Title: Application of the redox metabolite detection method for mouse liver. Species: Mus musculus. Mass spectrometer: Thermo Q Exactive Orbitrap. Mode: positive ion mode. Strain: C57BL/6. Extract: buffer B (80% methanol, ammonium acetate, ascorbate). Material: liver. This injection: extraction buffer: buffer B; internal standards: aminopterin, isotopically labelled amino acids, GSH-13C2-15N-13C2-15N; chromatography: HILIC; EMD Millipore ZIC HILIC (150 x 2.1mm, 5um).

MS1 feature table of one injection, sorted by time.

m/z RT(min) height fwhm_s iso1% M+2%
492.405 4.25 1.7e5 255 - -
878.814 4.25 1.4e5 149 - -
415.042 4.25 1.2e5 214 - -
157.097 4.25 1.0e5 18 - -
215.102 4.25 9.7e4 45 - -
824.768 4.25 7.3e4 155 - -
820.738 4.25 7.2e4 139 - -
336.310 4.25 7.1e4 274 - -
546.464 4.25 6.4e4 104 - -
149.013 4.25 5.5e4 124 - -
408.368 4.25 5.4e4 71 - -
929.834 4.25 5.1e4 145 - -
88.022 4.25 4.8e4 23 - -
616.477 4.25 4.2e4 94 - -
795.725 4.25 4.1e4 80 - -
159.149 4.25 3.6e4 42 - -
362.211 4.25 3.4e4 127 - -
422.384 4.25 3.4e4 47 - -
356.222 4.25 3.3e4 41 - -
317.149 4.25 3.2e4 80 - -
410.186 4.25 3.2e4 77 - -
448.350 4.25 3.0e4 41 - -
710.628 4.25 2.9e4 71 - -
708.511 4.25 2.8e4 12 - -
174.112 4.25 2.7e4 23 - -
252.108 4.25 2.5e4 9 - -
411.179 4.25 2.2e4 11 - -
161.056 4.28 8.0e4 17 - -
242.100 4.28 7.6e4 17 - -
162.998 4.28 3.3e4 17 - -
304.205 4.28 2.6e4 24 - -
305.171 4.30 3.5e4 57 - -
685.616 4.30 3.5e4 106 - -
143.040 4.30 2.8e4 15 - -
238.180 4.30 2.5e4 9 - -
267.008 4.33 1.2e5 20 - -
629.554 4.33 3.5e4 32 - -
806.721 4.33 3.0e4 39 - -
123.117 4.33 2.7e4 38 - -
376.305 4.33 2.6e4 18 - -
932.859 4.35 8.2e4 157 - -
360.977 4.35 5.0e4 152 - -
740.675 4.35 4.0e4 118 - -
890.815 4.35 3.7e4 90 - -
510.311 4.35 3.5e4 107 - -
496.421 4.35 3.3e4 17 - -
168.138 4.35 3.3e4 24 - -
866.813 4.35 3.2e4 24 - -
436.304 4.35 3.1e4 20 - -
332.999 4.35 3.0e4 12 - -
417.377 4.35 2.6e4 42 - -
589.450 4.35 2.3e4 14 - -
600.468 4.38 3.3e4 30 - -
665.465 4.38 3.3e4 9 - -
220.182 4.38 2.9e4 50 - -
811.756 4.38 2.7e4 14 - -
853.802 4.40 3.4e4 54 - -
143.107 4.40 2.8e4 21 - -
101.060 4.43 4.1e4 33 - -
148.025 4.45 6.4e4 354 - -
125.096 4.45 2.6e4 9 - -
278.269 4.45 2.6e4 23 - -
155.154 4.48 4.0e4 154 - -
160.901 4.48 3.4e4 41 - -
340.267 4.48 3.2e4 20 - -
835.756 4.48 2.9e4 54 - -
376.060 4.48 2.8e4 11 - -
432.387 4.48 2.7e4 35 - -
158.173 4.48 2.6e4 8 - -
280.162 4.48 2.4e4 12 - -
271.092 4.50 6.8e4 21 - -
297.180 4.50 6.1e4 29 - -
203.103 4.50 6.1e4 24 - -
166.097 4.50 5.8e4 258 - -
370.432 4.50 4.0e4 98 - -
185.117 4.50 3.0e4 17 - -
738.659 4.50 2.9e4 47 - -
154.086 4.50 2.2e4 12 - -
422.338 4.53 4.8e4 181 - -
170.118 4.53 2.6e4 9 - -
759.220 4.53 2.5e4 18 - -
226.097 4.53 2.4e4 15 - -
612.182 4.55 3.2e4 9 - -
422.384 4.55 2.7e4 24 - -
527.435 4.55 2.5e4 18 - -
199.071 4.58 1.3e5 20 - -
408.272 4.58 9.4e4 202 - -
90.091 4.58 3.4e4 50 - -
211.996 4.58 3.3e4 14 - -
483.408 4.58 3.2e4 20 - -
338.341 4.58 3.0e4 14 - -
146.081 4.58 2.9e4 27 - -
171.076 4.60 1.1e5 23 - -
358.980 4.60 6.4e4 152 - -
191.066 4.60 3.7e4 14 - -
189.123 4.60 3.7e4 36 - -
118.069 4.60 3.0e4 21 - -
177.091 4.60 2.6e4 20 - -
142.086 4.60 2.5e4 23 - -
206.048 4.63 7.0e4 21 - -
116.107 4.63 3.2e4 56 - -
177.055 4.63 3.1e4 77 - -
234.918 4.63 3.0e4 20 - -
173.165 4.65 7.6e4 200 - -
192.087 4.65 5.6e4 20 - -
344.206 4.65 5.4e4 27 - -
239.064 4.65 4.2e4 15 - -
143.040 4.65 3.2e4 9 - -
752.514 4.65 2.9e4 53 - -
183.102 4.65 2.6e4 9 - -
444.405 4.68 3.7e4 17 - -
242.284 4.68 3.4e4 118 - -
186.076 4.68 2.4e4 8 - -
238.180 4.68 2.4e4 11 - -
218.128 4.71 2.5e4 12 - -
166.073 4.73 6.4e4 24 - -
188.038 4.73 5.7e4 20 - -
438.092 4.73 5.1e4 29 - -
289.273 4.73 4.9e4 191 - -
279.180 4.73 3.1e4 18 - -
405.300 4.73 3.1e4 39 - -
305.171 4.73 3.1e4 27 - -
334.338 4.76 4.0e4 50 - -
658.509 4.76 3.6e4 26 - -
116.071 4.76 3.0e4 23 - -
237.169 4.78 4.1e4 151 - -
425.364 4.78 2.7e4 20 - -
129.066 4.81 3.9e4 26 - -
135.081 4.81 2.7e4 11 - -
346.310 4.81 2.7e4 39 - -
138.091 4.81 2.5e4 8 - -
413.124 4.83 9.1e4 21 - -
305.014 4.83 5.1e4 18 - -
220.182 4.83 3.2e4 9 - -
145.986 4.83 2.9e4 51 - -
780.706 4.83 2.3e4 14 - -
250.051 4.86 8.3e4 24 - -
250.043 4.86 3.9e4 21 - -
139.112 4.86 3.1e4 100 - -
332.005 4.86 2.9e4 27 - -
91.054 4.86 2.8e4 41 - -
277.237 4.86 2.6e4 39 - -
388.342 4.86 2.3e4 17 - -
210.050 4.88 1.4e5 20 - -
149.060 4.88 8.0e4 24 - -
432.238 4.88 5.5e4 167 - -
190.086 4.88 3.4e4 23 - -
811.756 4.88 2.6e4 12 - -
220.133 4.88 2.5e4 32 - -
144.175 4.88 2.5e4 27 - -
249.206 4.88 2.4e4 18 - -
242.066 4.91 6.3e4 24 - -
355.284 4.91 5.1e4 146 - -
131.049 4.91 4.7e4 17 - -
166.079 4.91 4.4e4 18 - -
128.101 4.91 4.2e4 15 - -
255.145 4.91 4.2e4 20 - -
319.284 4.91 4.2e4 63 - -
214.253 4.91 3.9e4 199 - -
493.350 4.91 3.8e4 30 - -
496.420 4.91 3.7e4 71 - -
285.200 4.91 3.5e4 112 - -
226.024 4.91 3.5e4 14 - -
626.534 4.91 3.4e4 42 - -
166.081 4.91 3.3e4 12 - -
72.081 4.91 3.2e4 54 - -
280.162 4.91 3.2e4 32 - -
298.114 4.91 3.1e4 17 - -
177.091 4.91 3.1e4 24 - -
289.040 4.93 1.3e5 23 - -
415.211 4.93 8.2e4 268 30 -
175.110 4.93 7.8e4 17 - -
103.054 4.93 7.2e4 18 - -
241.154 4.93 6.7e4 78 - -
454.120 4.93 3.7e4 11 - -
223.069 4.96 1.2e5 18 - -
242.223 4.96 7.7e4 68 - -
150.076 4.96 6.9e4 27 - -
113.035 4.96 6.5e4 17 - -
311.022 4.96 6.1e4 23 - -
277.184 4.96 5.5e4 20 - -
240.142 4.96 4.6e4 235 - -
284.331 4.96 4.3e4 100 - -
195.049 4.96 4.2e4 12 - -
261.121 4.96 3.4e4 29 - -
629.553 4.96 3.1e4 51 - -
200.201 4.96 3.0e4 44 - -
764.520 4.96 2.6e4 12 - -
229.154 4.98 6.4e4 18 - -
247.227 4.98 2.9e4 42 - -
202.090 4.98 2.7e4 23 - -
122.060 4.98 2.6e4 12 - -
782.721 4.98 2.5e4 9 - -
173.067 5.01 8.0e4 21 - -
118.065 5.01 5.0e4 32 - -
198.113 5.01 3.5e4 68 - -
792.705 5.01 2.9e4 11 - -
143.040 5.03 3.0e4 32 - -
795.725 5.03 2.9e4 8 - -
473.103 5.03 2.6e4 17 - -
